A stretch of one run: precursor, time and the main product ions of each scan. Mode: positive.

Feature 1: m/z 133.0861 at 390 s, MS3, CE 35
89.059 100
106.980 75

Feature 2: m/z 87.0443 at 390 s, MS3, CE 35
50.168 85
50.259 84
51.979 83
54.126 84
57.347 78
59.233 96
61.496 77
61.838 77
62.619 78
64.056 88
66.594 82
66.918 85
68.766 80
69.693 85
72.404 83
72.923 80
73.033 80
73.636 76
73.667 100
74.987 75
81.463 74
83.465 96

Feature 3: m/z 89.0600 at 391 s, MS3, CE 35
69.970 100
70.018 100

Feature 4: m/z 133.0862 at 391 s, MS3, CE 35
54.167 83
55.984 88
59.637 85
60.739 80
61.446 90
62.553 85
63.948 98
66.047 92
68.262 86
70.725 78
72.633 100
76.965 86
78.511 86
87.750 82
89.049 86
93.513 79
94.172 83
95.621 97
97.698 91
98.128 70
102.877 81
104.921 94
104.937 80
107.798 97
117.242 82
122.935 74

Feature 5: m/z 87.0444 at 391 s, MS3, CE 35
50.926 70
52.640 60
53.143 54
54.536 54
56.516 59
57.808 61
59.733 61
64.627 73
67.926 71
69.841 59
70.892 100
72.017 62
72.082 63
82.529 57
83.208 56

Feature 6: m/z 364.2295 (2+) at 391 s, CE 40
57.034 9
59.049 3
73.029 6
87.044 13
89.060 100
90.063 6
99.044 3
101.060 11
133.086 33
134.090 3
145.086 8
177.112 4

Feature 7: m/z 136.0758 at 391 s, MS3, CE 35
51.023 4
65.039 12
67.054 5
77.039 100
81.070 5
91.054 85
93.058 13
93.070 25
95.049 36
96.046 3
101.099 3
105.045 4
108.044 9
108.081 13
126.056 5
126.445 3
136.076 59

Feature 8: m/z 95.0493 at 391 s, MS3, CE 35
51.024 17
77.039 100
95.049 73

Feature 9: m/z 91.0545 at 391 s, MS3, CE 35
53.848 3
57.119 2
62.366 3
65.039 56
65.773 3
91.054 100

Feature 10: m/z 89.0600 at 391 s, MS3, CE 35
64.250 91
68.132 89
68.693 89
68.878 73
71.055 77
73.637 83
75.544 74
76.280 75
77.741 82
84.198 100
84.339 93
86.166 83

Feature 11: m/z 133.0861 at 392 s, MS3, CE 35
60.794 75
63.252 81
67.060 77
67.069 77
70.148 80
71.196 70
75.098 68
80.009 78
83.922 83
87.102 70
89.061 100
91.146 63
93.320 74
94.919 75
95.394 78
95.682 81
105.227 75
106.770 82
113.197 64
127.231 74
129.110 81
129.452 67
130.783 78

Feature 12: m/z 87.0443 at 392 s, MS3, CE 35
50.100 74
51.159 83
52.099 100
52.453 77
53.312 77
53.788 79
58.468 81
61.016 95
61.454 78
61.613 74
64.212 95
65.138 79
66.841 85
67.973 74
74.923 86
75.420 84
78.043 73
82.511 76

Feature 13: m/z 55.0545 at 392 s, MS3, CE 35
50.002 83
50.680 99
51.697 100
53.241 85

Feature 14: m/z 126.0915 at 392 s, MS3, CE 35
53.039 5
55.055 100
57.435 5
69.629 6
85.712 4

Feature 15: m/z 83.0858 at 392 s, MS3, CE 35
50.882 14
51.885 15
54.317 14
54.900 15
55.054 100
57.702 16
57.968 16
59.310 16
62.330 15
64.781 17
66.946 16
67.916 17
72.538 16
78.893 15
80.241 18

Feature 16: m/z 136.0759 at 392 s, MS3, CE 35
65.039 11
67.054 6
77.039 100
80.050 5
91.054 82
93.058 12
93.070 30
95.049 44
105.045 6
108.081 16
109.857 5
126.056 5
129.452 5
136.076 68

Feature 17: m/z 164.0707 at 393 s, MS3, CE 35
50.455 49
121.419 49
148.176 100

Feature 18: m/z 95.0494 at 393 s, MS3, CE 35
77.039 89
95.049 100

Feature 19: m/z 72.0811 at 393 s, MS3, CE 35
54.280 5
55.055 15
56.050 15
57.058 19
70.066 19
72.081 100

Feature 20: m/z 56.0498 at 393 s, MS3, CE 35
51.705 27
52.979 29
53.358 31
54.259 27
56.050 100

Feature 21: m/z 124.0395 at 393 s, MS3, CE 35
78.034 28
80.050 47
96.045 13
119.927 5
124.039 100

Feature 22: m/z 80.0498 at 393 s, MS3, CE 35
53.039 14
55.222 2
59.270 2
74.088 2
80.050 100

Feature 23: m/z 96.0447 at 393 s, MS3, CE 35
57.709 4
68.050 9
78.034 18
89.801 5
96.044 100

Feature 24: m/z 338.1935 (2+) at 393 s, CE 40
55.055 6
59.049 5
67.055 2
69.034 63
73.029 16
73.065 2
78.039 3
81.034 4
81.070 2
83.049 19
85.029 3
87.044 56
89.060 100
90.063 3
95.049 4
99.044 32
100.052 2
109.065 2
111.044 14
113.060 3
122.065 5
125.060 4
129.055 4
131.071 3
133.086 26
137.060 2
144.079 2
155.070 6
173.081 2
177.113 2
178.275 3

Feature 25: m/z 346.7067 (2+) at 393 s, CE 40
55.055 5
59.049 5
69.034 56
73.029 14
73.065 2
81.034 3
81.070 2
83.049 16
85.029 3
87.044 53
89.060 100
90.063 3
95.049 3
99.044 30
100.052 2
111.044 14
113.060 2
122.065 5
125.060 4
129.055 3
131.070 3
133.086 28
137.060 2
155.071 7
166.092 2
177.112 3
178.278 3

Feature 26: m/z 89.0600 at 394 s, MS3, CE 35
58.403 64
59.414 94
61.139 72
64.556 69
67.098 84
67.249 69
68.980 92
70.342 100
70.351 66
70.524 82
71.367 68
71.840 78
72.665 71
76.532 68
79.754 79
80.676 71

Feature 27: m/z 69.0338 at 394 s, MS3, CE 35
61.676 64
69.034 100

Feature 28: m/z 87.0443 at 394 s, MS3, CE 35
52.271 100

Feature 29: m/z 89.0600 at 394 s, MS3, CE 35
71.867 100

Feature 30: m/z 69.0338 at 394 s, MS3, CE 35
50.135 46
50.906 35
51.125 43
52.547 42
54.461 45
54.587 35
55.054 45
57.159 38
58.822 40
59.976 39
61.420 45
64.301 44
64.858 44
66.193 34
69.034 100

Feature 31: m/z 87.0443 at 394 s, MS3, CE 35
71.122 100
76.768 98

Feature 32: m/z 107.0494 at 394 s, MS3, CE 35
51.023 9
53.039 4
55.018 26
67.266 3
77.039 100
79.054 42
81.033 4
95.049 87
105.045 12
107.049 73

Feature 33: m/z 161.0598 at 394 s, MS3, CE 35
50.888 6
54.128 6
79.055 8
99.779 6
103.055 7
104.510 7
105.070 18
114.383 6
133.065 18
148.189 13
161.060 100

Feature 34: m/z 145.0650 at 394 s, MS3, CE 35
77.039 22
91.055 41
95.050 23
102.195 18
105.033 100
114.588 16
115.054 72
117.070 57
140.721 15
145.066 42

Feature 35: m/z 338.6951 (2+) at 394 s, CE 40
55.055 8
59.050 5
67.055 3
69.034 65
70.037 3
73.029 17
73.065 4
79.219 3
81.034 4
83.049 20
87.044 59
88.048 5
89.060 100
90.064 6
95.049 5
99.044 40
100.047 4
102.044 3
111.044 17
113.060 3
122.065 6
125.060 4
133.086 24
155.070 8
156.302 4
173.080 3
178.271 11
178.290 8
202.077 4
240.793 3
491.134 3
520.161 3

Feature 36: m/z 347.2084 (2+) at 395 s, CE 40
55.054 4
59.049 4
69.034 53
70.037 4
73.029 13
73.065 3
78.039 2
81.034 4
81.070 2
83.049 16
85.029 3
87.044 48
88.048 3
89.060 100
90.064 6
95.050 5
99.044 29
109.064 2
111.045 12
122.065 7
125.060 2
129.055 4
131.071 3
133.086 27
137.059 2
151.097 3
155.071 6
177.113 4
178.284 4
195.125 2

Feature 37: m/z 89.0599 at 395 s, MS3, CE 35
50.389 92
52.649 90
55.614 88
57.360 71
59.014 89
60.934 91
63.115 93
65.546 94
70.301 85
71.916 91
71.941 79
76.728 88
76.839 100
80.287 96
80.559 78
80.790 91

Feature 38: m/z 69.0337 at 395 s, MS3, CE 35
51.788 75
69.034 100

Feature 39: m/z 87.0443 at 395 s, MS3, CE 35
50.579 74
52.158 80
52.331 71
56.751 65
60.391 65
60.461 74
61.827 67
61.926 69
62.976 76
62.984 64
67.454 73
67.877 70
70.711 66
74.389 71
77.496 64
77.655 69
77.871 64
78.532 100
83.394 86
85.515 69

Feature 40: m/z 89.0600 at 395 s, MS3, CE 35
66.418 60
68.237 74
81.248 100
82.046 75
84.912 80
86.588 71

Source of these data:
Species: Homo sapiens
MS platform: Thermo Fusion Tribrid Orbitrap
Material: feces
Extract: 80% methanol with 0.1% formic acid
Sample: chromatography: Reversed phase; BEH C18 column (2.1 × 100 mm, 1.7 µm particle size; ); treatment: defined diet
Dataset: Global profiling for human feces
